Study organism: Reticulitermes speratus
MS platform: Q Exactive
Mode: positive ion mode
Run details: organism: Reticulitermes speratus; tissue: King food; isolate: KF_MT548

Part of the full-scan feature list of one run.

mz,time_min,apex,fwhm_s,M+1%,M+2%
335.8448,40.48,2.4e4,51,-,-
281.1655,40.48,2.4e4,98,-,-
263.0502,40.48,2.2e4,47,-,-
275.2006,40.48,2.1e4,20,-,-
666.6040,40.51,5.6e4,10,-,-
687.5334,40.51,3.7e4,10,-,-
272.1859,40.51,2.4e4,285,-,-
304.2869,40.58,2.7e4,12,-,-
232.1696,40.58,2.1e4,17,-,-
226.9515,40.65,5.0e4,320,-,-
620.7071,40.65,3.3e4,9,-,-
304.1787,40.68,5.3e4,40,-,-
442.7963,40.68,4.5e4,61,-,-
394.8741,40.71,9.9e4,492,-,-
484.7805,40.75,3.3e4,32,-,-
432.2805,40.75,3.3e4,98,-,-
388.2541,40.75,2.2e4,14,-,-
304.1936,40.83,8.6e4,13,-,-
646.7586,40.83,2.7e4,112,-,-
270.2063,40.83,2.4e4,55,-,-
594.7456,40.83,2.3e4,30,-,-
304.3218,40.83,2.2e4,16,-,-
511.8294,40.85,2.3e4,70,-,-
328.8850,40.88,2.7e4,131,-,-
377.8873,40.88,2.2e4,38,-,-
360.3106,40.92,2.4e4,145,-,-
335.2214,40.92,2.2e4,41,-,-
428.8200,40.94,4.3e4,17,-,-
658.5104,40.94,2.6e4,74,-,-
697.2273,40.94,2.1e4,98,-,-
304.2927,41.01,4.9e4,43,-,-
846.2930,41.01,3.4e4,9,-,-
496.8083,41.01,3.2e4,39,-,-
287.2005,41.01,2.6e4,37,-,-
283.2629,41.01,2.2e4,40,-,-
304.1973,41.05,5.2e4,19,-,-
307.8375,41.05,2.3e4,139,-,-
647.4592,41.08,7.0e4,10,51,-
332.8318,41.08,3.1e4,44,-,-
702.5368,41.08,2.8e4,26,-,-
